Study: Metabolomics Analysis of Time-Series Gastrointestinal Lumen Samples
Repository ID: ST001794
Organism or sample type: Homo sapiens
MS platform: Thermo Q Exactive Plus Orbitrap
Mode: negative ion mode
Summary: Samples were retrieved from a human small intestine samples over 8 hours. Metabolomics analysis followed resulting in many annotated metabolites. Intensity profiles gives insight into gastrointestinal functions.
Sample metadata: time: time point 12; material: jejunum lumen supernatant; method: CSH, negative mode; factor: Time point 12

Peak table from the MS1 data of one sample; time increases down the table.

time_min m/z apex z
5.90 116.9269 1.2e5 -
5.91 215.0033 3.1e5 -
5.91 595.5404 2.1e5 1
5.91 213.1324 1.5e5 -
5.91 141.0516 1.1e5 -
5.92 139.0054 5.0e5 -
5.92 482.3312 1.7e5 -
5.92 218.9624 1.2e5 -
5.93 574.4955 4.0e5 1
5.93 297.1518 1.2e5 -
5.93 952.6233 1.1e5 -
5.93 445.2199 3.1e5 1
5.93 483.3262 2.0e5 -
5.93 264.0155 1.1e5 -
5.93 598.5152 1.0e5 -
5.94 208.9335 6.4e5 -
5.94 234.9197 2.5e5 -
5.94 175.9516 1.0e5 -
5.94 465.3243 1.0e5 -
5.95 156.9419 2.0e5 -
5.95 370.8674 1.2e5 -
5.95 890.6384 3.0e5 1
5.95 269.2476 1.0e5 -
5.96 135.0340 2.4e5 -
5.96 374.8932 1.1e5 -
5.97 288.9077 2.0e5 -
5.97 292.8904 1.9e5 -
5.97 213.1354 1.6e5 -
5.97 137.0260 1.6e5 -
5.98 254.9600 1.8e5 -
5.98 212.0408 1.2e5 -
5.98 284.9893 1.2e5 -
6.00 139.0054 3.7e5 -
6.00 344.1343 2.7e5 -
6.00 593.3703 1.8e5 2
6.00 634.5508 1.5e5 -
6.00 233.1541 1.0e5 -
6.01 212.1336 1.0e6 -
6.01 135.0342 2.9e5 -
6.01 256.0820 1.6e5 -
6.01 213.0220 1.6e5 -
6.01 156.9794 1.3e5 -
6.02 593.5243 3.3e5 1
6.02 910.0072 1.6e5 -
6.02 304.2073 1.6e5 -
6.02 152.6387 1.3e5 -
6.02 486.8984 1.1e5 -
6.03 449.3109 4.2e5 -
6.03 152.6348 2.4e5 -
6.03 675.5185 2.0e5 -
6.03 577.4125 2.0e5 -
6.03 146.6238 1.5e5 -
6.03 676.5221 1.5e5 -
6.03 711.5046 1.4e5 -
6.03 126.0908 1.1e5 -
6.03 298.1290 2.3e5 -
6.03 359.1522 1.4e5 -
6.04 126.9996 1.0e6 -
6.04 910.5097 1.1e5 -
6.04 491.3578 1.0e6 1
6.04 506.3759 9.8e5 1
6.04 710.5021 2.9e5 -
6.04 393.2833 2.8e5 -
6.04 624.5195 2.4e5 -
6.04 434.3374 1.4e5 -
6.04 450.3133 1.3e5 -
6.05 465.4661 4.0e5 1
6.05 419.3183 3.6e5 -
6.05 213.0889 1.8e5 -
6.05 619.4597 1.5e5 -
6.05 370.2421 1.4e5 -
6.06 212.0209 7.3e5 -
6.06 316.1031 1.9e5 -
6.06 508.3478 1.5e5 -
6.06 300.9111 1.1e5 -
6.07 396.9293 1.4e5 -
6.07 344.9290 1.3e5 -
6.07 404.8957 1.0e5 -
6.07 358.9938 1.8e5 -
6.07 196.0237 1.0e5 -
6.09 139.0054 4.4e5 -
6.09 366.9923 1.1e5 -
6.09 382.9138 1.1e5 -
6.09 137.0260 1.1e5 -
6.09 418.9115 1.0e5 -
6.09 176.9479 2.8e5 -
6.09 838.9804 1.5e5 2
6.10 116.9709 1.7e5 -
6.10 212.0481 1.5e5 -
6.10 126.9997 9.7e5 -
6.10 212.0993 2.2e5 -
6.11 507.3716 1.4e5 -
6.11 838.4790 1.2e5 1
6.12 501.4297 2.6e5 1
6.12 240.9444 1.1e5 -
6.13 213.0889 1.8e5 -
6.13 213.1323 1.4e5 -
6.13 215.0810 9.8e4 -
6.14 310.9011 1.7e5 -
6.14 725.5349 9.9e4 -
